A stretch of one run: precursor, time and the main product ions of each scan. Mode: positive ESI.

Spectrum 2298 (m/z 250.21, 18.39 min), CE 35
#Peak m/z,RA
101.09,0.06
115.00,0.33
116.16,0.03
117.02,0.12
133.06,0.02
173.01,1.00
174.00,0.11
175.01,0.07
231.05,0.08

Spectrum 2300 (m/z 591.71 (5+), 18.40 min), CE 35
#Peak m/z,RA
229.09,0.17
541.43,0.07
544.41,0.06
549.11,0.29
553.82,0.39
562.18,0.09
569.22,0.15
573.07,0.12
574.34,0.93
575.83,0.09
576.53,0.08
578.74,0.14
579.65,0.14
580.30,0.06
581.31,0.20
623.89,0.17
644.20,0.17
645.21,0.08
648.44,0.06
651.59,0.14
667.12,0.23
669.65,0.07
672.33,0.07
673.76,0.45
674.57,0.11
677.63,0.10
678.35,1.00
681.36,0.13
682.49,0.32
683.22,0.15
686.04,0.32
702.40,0.09
706.86,0.16
711.33,0.15
737.83,0.41
864.24,0.09

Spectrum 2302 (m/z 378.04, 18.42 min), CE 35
#Peak m/z,RA
308.09,0.06
309.25,0.23
309.98,1.00
311.00,0.12

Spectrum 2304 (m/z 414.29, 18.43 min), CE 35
#Peak m/z,RA
166.16,0.22
173.11,0.05
249.08,1.00
250.06,0.03
283.03,0.04
301.17,0.03
346.03,0.03

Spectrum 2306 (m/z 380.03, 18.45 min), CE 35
#Peak m/z,RA
310.07,0.18
311.07,0.43
311.99,1.00
312.97,0.12

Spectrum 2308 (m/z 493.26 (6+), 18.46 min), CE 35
#Peak m/z,RA
229.13,0.24
406.01,0.10
433.96,0.11
459.29,0.33
460.05,0.11
476.13,0.18
480.48,0.25
481.38,0.13
483.06,0.22
484.82,0.68
512.67,0.13
516.73,0.11
518.32,0.11
521.51,0.21
532.32,0.10
535.43,0.45
536.46,0.10
539.23,0.65
540.08,0.18
542.89,0.95
544.05,0.20
546.34,0.65
553.49,0.35
555.65,0.16
562.08,0.11
562.76,0.33
565.84,0.22
567.78,1.00
569.12,0.70
569.93,0.35
571.33,0.21
576.71,0.15
578.87,0.33
584.99,0.10
644.17,0.12
678.06,0.11

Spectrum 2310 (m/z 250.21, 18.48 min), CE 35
#Peak m/z,RA
101.09,0.06
114.98,0.32
116.12,0.03
117.03,0.11
173.05,1.00
174.04,0.11
174.97,0.07
231.10,0.05

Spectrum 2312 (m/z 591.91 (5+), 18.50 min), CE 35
#Peak m/z,RA
229.25,0.13
373.86,0.06
545.25,0.08
545.93,0.07
549.08,0.26
553.58,0.45
554.37,0.07
558.76,0.06
565.69,0.14
569.02,0.07
569.64,0.14
574.37,1.00
575.45,0.07
576.35,0.07
578.59,0.11
579.58,0.29
581.10,0.18
581.85,0.10
624.75,0.06
626.37,0.07
644.22,0.11
645.31,0.08
651.58,0.14
667.02,0.13
669.51,0.16
671.72,0.09
673.81,0.38
678.17,0.85
682.66,0.30
683.39,0.08
685.87,0.24
706.99,0.12
711.42,0.19
737.68,0.36
863.68,0.15
864.37,0.07

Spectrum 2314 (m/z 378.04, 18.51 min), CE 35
#Peak m/z,RA
308.02,0.04
309.23,0.24
309.99,1.00
311.04,0.13

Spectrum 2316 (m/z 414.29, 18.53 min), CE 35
#Peak m/z,RA
120.10,0.02
166.15,0.23
173.07,0.08
249.02,1.00
249.95,0.03
282.91,0.03
285.03,0.02
301.18,0.05
345.03,0.02
345.97,0.06
396.31,0.05

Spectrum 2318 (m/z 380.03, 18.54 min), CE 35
#Peak m/z,RA
310.02,0.16
311.01,0.43
311.97,1.00
312.97,0.12

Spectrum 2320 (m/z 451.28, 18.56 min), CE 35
#Peak m/z,RA
276.29,0.23
287.11,0.29
288.18,0.77
303.12,0.55
304.25,0.39
305.25,0.24
314.80,0.18
320.51,1.00
321.15,0.50
321.94,0.41
322.81,0.42
356.13,0.31
362.06,0.40
369.75,0.27
384.40,0.20
395.15,0.19
403.45,0.20
404.14,0.34
405.15,0.66
406.07,0.62
406.95,0.41
407.81,0.26
408.95,0.27
409.79,0.28
413.04,0.21
414.09,0.40
428.36,0.53
430.16,0.23
431.96,0.92
433.03,0.66
434.06,0.78
435.22,0.26
439.17,0.25
440.33,0.71
441.65,0.88
442.59,0.47

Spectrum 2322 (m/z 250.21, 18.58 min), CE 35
#Peak m/z,RA
101.06,0.05
114.97,0.32
115.94,0.03
117.03,0.11
173.03,1.00
174.06,0.12
175.09,0.06
230.94,0.05

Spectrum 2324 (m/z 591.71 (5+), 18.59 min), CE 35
#Peak m/z,RA
229.15,0.14
541.94,0.07
548.85,0.15
553.63,0.22
554.78,0.07
558.54,0.09
563.15,0.07
566.00,0.22
569.03,0.11
569.71,0.14
574.35,0.78
575.45,0.10
576.58,0.10
578.10,0.18
578.95,0.14
579.82,0.13
581.45,0.29
583.34,0.08
644.27,0.20
651.58,0.10
666.50,0.10
667.33,0.22
669.26,0.12
673.60,0.27
674.26,0.22
678.26,1.00
679.31,0.12
681.18,0.09
682.67,0.51
685.78,0.28
686.64,0.08
706.86,0.10
709.32,0.09
711.35,0.20
737.70,0.53
864.10,0.19

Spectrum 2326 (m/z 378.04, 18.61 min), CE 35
#Peak m/z,RA
307.96,0.04
308.97,0.13
309.93,1.00
310.94,0.12

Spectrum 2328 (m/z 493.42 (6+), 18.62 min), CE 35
#Peak m/z,RA
229.18,0.09
364.44,0.08
443.17,0.13
444.31,0.11
462.68,0.13
463.57,0.27
474.62,0.16
477.13,0.09
480.49,0.09
481.29,0.16
481.95,0.10
482.94,0.16
484.69,0.19
519.68,0.08
521.96,0.09
535.68,0.19
539.10,0.31
540.46,0.14
542.68,0.51
543.41,0.15
546.27,0.13
549.20,0.33
553.59,0.37
562.33,0.46
565.28,0.08
566.31,0.13
567.36,0.26
568.09,0.10
569.18,1.00
570.39,0.21
571.29,0.43
579.07,0.31
584.93,0.25
597.91,0.09
643.87,0.18
649.15,0.08

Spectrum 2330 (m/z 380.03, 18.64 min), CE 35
#Peak m/z,RA
310.05,0.28
311.03,0.42
311.95,1.00
312.96,0.14

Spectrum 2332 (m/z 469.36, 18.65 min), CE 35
#Peak m/z,RA
233.12,0.12
235.29,0.52
236.99,0.20
297.15,0.23
337.05,0.34
339.18,0.32
340.30,0.26
341.25,0.14
353.88,0.10
356.24,0.12
365.40,0.10
368.83,0.11
370.95,0.12
374.80,0.11
383.13,0.11
407.34,0.19
408.23,0.11
410.71,0.12
417.54,0.11
421.71,0.16
422.89,0.39
424.00,0.26
425.09,0.45
427.85,0.27
429.23,0.10
433.42,0.28
434.50,0.15
435.20,0.13
438.02,0.10
442.86,0.17
448.79,0.15
451.07,0.49
452.14,1.00
453.21,0.36
460.26,0.13
461.35,0.12

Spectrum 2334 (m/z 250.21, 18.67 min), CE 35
#Peak m/z,RA
101.06,0.05
114.99,0.26
116.15,0.02
117.04,0.11
173.00,1.00
174.01,0.10
175.00,0.06
231.02,0.05

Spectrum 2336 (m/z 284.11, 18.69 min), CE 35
#Peak m/z,RA
133.14,0.08
135.13,0.06
152.15,0.06
168.20,0.06
185.08,0.24
195.16,0.08
201.76,0.21
203.02,0.14
211.08,0.06
218.14,0.07
223.00,0.08
224.13,0.07
225.10,0.14
227.10,0.06
230.61,0.12
231.69,0.15
233.10,0.45
234.28,0.19
237.15,0.12
239.15,1.00
240.25,0.11
241.26,0.13
242.06,0.17
243.02,0.11
244.05,0.08
246.24,0.08
247.25,0.09
248.24,0.07
262.80,0.07
263.40,0.20
265.09,0.50
266.12,0.32
266.99,0.80
268.11,0.06
273.46,0.06
281.83,0.07

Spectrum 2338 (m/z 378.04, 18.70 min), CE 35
#Peak m/z,RA
307.98,0.05
309.22,0.26
310.00,1.00
310.95,0.15

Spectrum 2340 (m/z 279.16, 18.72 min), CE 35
#Peak m/z,RA
100.12,0.05
162.85,0.03
204.84,0.05
233.03,0.04
237.04,0.08
238.02,0.02
239.04,0.04
262.04,1.00
263.05,0.06

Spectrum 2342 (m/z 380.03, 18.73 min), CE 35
#Peak m/z,RA
309.92,0.15
311.09,0.57
312.00,1.00
313.01,0.12

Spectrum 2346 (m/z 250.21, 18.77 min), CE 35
#Peak m/z,RA
101.02,0.06
114.98,0.30
115.96,0.02
117.01,0.09
173.00,1.00
174.00,0.11
174.91,0.06
230.92,0.06

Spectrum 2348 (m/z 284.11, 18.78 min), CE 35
#Peak m/z,RA
86.15,0.11
121.53,0.11
135.16,0.08
151.02,0.06
151.82,0.07
152.67,0.10
167.64,0.09
169.08,0.09
173.15,0.18
184.13,0.10
185.12,0.35
194.82,0.10
201.67,0.19
202.69,0.24
203.29,0.05
204.84,0.09
212.03,0.07
229.90,0.05
230.87,0.13
231.62,0.07
232.87,0.31
234.11,1.00
237.30,0.07
239.16,0.76
240.16,0.24
241.08,0.12
243.25,0.33
247.30,0.14
248.19,0.11
256.97,0.05
261.35,0.21
262.95,0.06
265.19,0.30
266.49,0.66
267.18,0.23
275.45,0.05

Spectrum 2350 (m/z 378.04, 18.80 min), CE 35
#Peak m/z,RA
308.12,0.06
309.26,0.25
309.97,1.00
310.96,0.11

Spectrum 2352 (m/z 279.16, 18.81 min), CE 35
#Peak m/z,RA
100.02,0.05
162.98,0.03
204.92,0.03
230.68,0.05
231.73,0.05
233.08,0.03
236.98,0.04
239.14,0.02
262.09,1.00
263.08,0.07

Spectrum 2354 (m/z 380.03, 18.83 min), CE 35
#Peak m/z,RA
309.93,0.18
310.94,0.43
311.93,1.00
313.00,0.13

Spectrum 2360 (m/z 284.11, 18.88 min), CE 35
#Peak m/z,RA
86.00,0.07
95.33,0.06
123.24,0.06
133.04,0.09
151.15,0.12
169.06,0.08
171.21,0.06
173.69,0.14
177.31,0.12
182.19,0.15
185.13,0.54
195.12,0.22
196.23,0.13
198.03,0.06
201.73,0.50
203.04,0.17
210.11,0.05
211.56,0.14
212.78,0.07
213.57,0.07
224.27,0.08
226.12,0.12
229.00,0.06
233.30,0.21
234.56,0.42
235.31,0.09
239.05,1.00
241.00,0.07
247.05,0.13
247.97,0.09
248.91,0.11
261.41,0.06
263.19,0.06
265.28,0.17
266.37,0.22
266.97,0.84

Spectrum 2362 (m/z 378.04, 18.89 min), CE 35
#Peak m/z,RA
307.98,0.05
308.98,0.14
309.96,1.00
310.99,0.13

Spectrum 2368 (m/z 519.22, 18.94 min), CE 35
#Peak m/z,RA
162.92,0.02
259.27,0.08
260.06,1.00
324.89,0.22
333.31,0.02
356.27,0.06
357.08,0.11
369.21,0.05
373.13,0.03
387.14,0.09
388.06,0.03
389.36,0.08
390.18,0.02
421.63,0.71
430.08,0.02
439.12,0.09
440.28,0.04
446.08,0.02
472.43,0.03
476.09,0.06
477.76,0.02
495.03,0.03
500.32,0.03
501.16,0.04

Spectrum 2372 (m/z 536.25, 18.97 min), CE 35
#Peak m/z,RA
259.96,0.27
277.09,0.89
341.33,0.04
347.97,0.04
371.43,0.04
398.21,0.04
404.49,0.08
405.42,0.12
406.44,0.30
407.14,0.09
407.90,0.04
408.52,0.09
432.56,0.04
434.13,0.05
437.90,0.05
439.09,0.07
440.11,0.11
446.04,0.05
449.75,0.10
480.27,0.04
490.10,0.05
491.24,0.22
493.50,1.00
494.20,0.07
499.16,0.07
502.24,0.06
504.00,0.05
510.08,0.08
512.04,0.04
512.85,0.32
516.09,0.12
517.23,0.12
517.87,0.08
518.95,0.14
520.15,0.05
525.89,0.18

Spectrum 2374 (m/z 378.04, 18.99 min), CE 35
#Peak m/z,RA
308.13,0.06
309.22,0.22
310.00,1.00
311.09,0.12

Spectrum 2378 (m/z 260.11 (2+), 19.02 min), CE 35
#Peak m/z,RA
85.08,0.07
97.11,0.07
98.19,0.04
113.91,0.03
122.04,0.53
123.08,0.04
126.03,0.07
127.08,0.07
140.07,1.00
141.22,0.09
144.09,0.13
144.96,0.13
162.13,0.05
162.96,0.06
164.19,0.05
182.06,0.06
194.19,0.02
212.07,0.05
224.08,0.11
242.09,0.26
243.11,0.03

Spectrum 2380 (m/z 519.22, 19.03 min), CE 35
#Peak m/z,RA
162.98,0.03
259.28,0.07
259.99,1.00
325.00,0.17
356.70,0.07
369.13,0.04
387.05,0.04
421.01,0.09
421.75,0.51

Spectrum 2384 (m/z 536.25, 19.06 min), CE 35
#Peak m/z,RA
260.16,0.28
277.06,1.00
279.01,0.04
329.18,0.02
365.94,0.02
372.69,0.03
392.26,0.03
406.50,0.09
407.27,0.02
421.10,0.02
428.98,0.03
438.21,0.03
439.99,0.04
442.32,0.06
451.61,0.06
491.41,0.06
493.59,0.39
495.82,0.03
504.15,0.02
506.00,0.06
509.13,0.03
510.14,0.10
513.03,0.04
517.35,0.05
518.19,0.08
519.09,0.07
526.81,0.02

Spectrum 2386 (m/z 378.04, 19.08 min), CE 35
#Peak m/z,RA
307.92,0.05
308.98,0.17
309.92,1.00
310.91,0.13

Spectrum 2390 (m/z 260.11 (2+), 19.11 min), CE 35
#Peak m/z,RA
85.00,0.07
97.01,0.05
98.10,0.04
114.08,0.02
122.04,0.52
123.11,0.03
126.03,0.07
127.11,0.08
140.05,1.00
141.05,0.06
144.00,0.13
144.99,0.16
162.20,0.08
162.92,0.08
164.08,0.04
182.07,0.08
194.05,0.02
212.05,0.05
224.18,0.12
242.09,0.24
243.15,0.02

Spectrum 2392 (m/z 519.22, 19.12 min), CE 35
#Peak m/z,RA
162.91,0.03
259.91,1.00
324.85,0.16
356.50,0.08
369.01,0.05
387.10,0.06
420.98,0.08
421.80,0.51

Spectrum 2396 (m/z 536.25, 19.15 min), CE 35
#Peak m/z,RA
242.38,0.07
259.52,0.11
260.22,0.23
277.00,1.00
278.15,0.04
278.85,0.03
281.36,0.04
306.27,0.05
335.00,0.03
356.33,0.03
363.41,0.02
398.41,0.03
403.01,0.03
405.92,0.27
406.76,0.22
413.84,0.02
437.96,0.05
440.05,0.06
442.87,0.03
444.89,0.02
448.12,0.04
448.75,0.03
454.24,0.05
487.87,0.03
489.94,0.04
493.44,0.57
494.71,0.03
499.19,0.03
500.20,0.02
503.18,0.06
509.09,0.04
512.93,0.06
516.46,0.02
517.33,0.02
518.41,0.08
519.11,0.10

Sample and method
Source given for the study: Lotus japonicus
MS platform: LTQ-FT (Thermo Fisher Scientific)
Run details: organism: Lotus japonicus; ecotype: B-129; tissue: leaf
Title: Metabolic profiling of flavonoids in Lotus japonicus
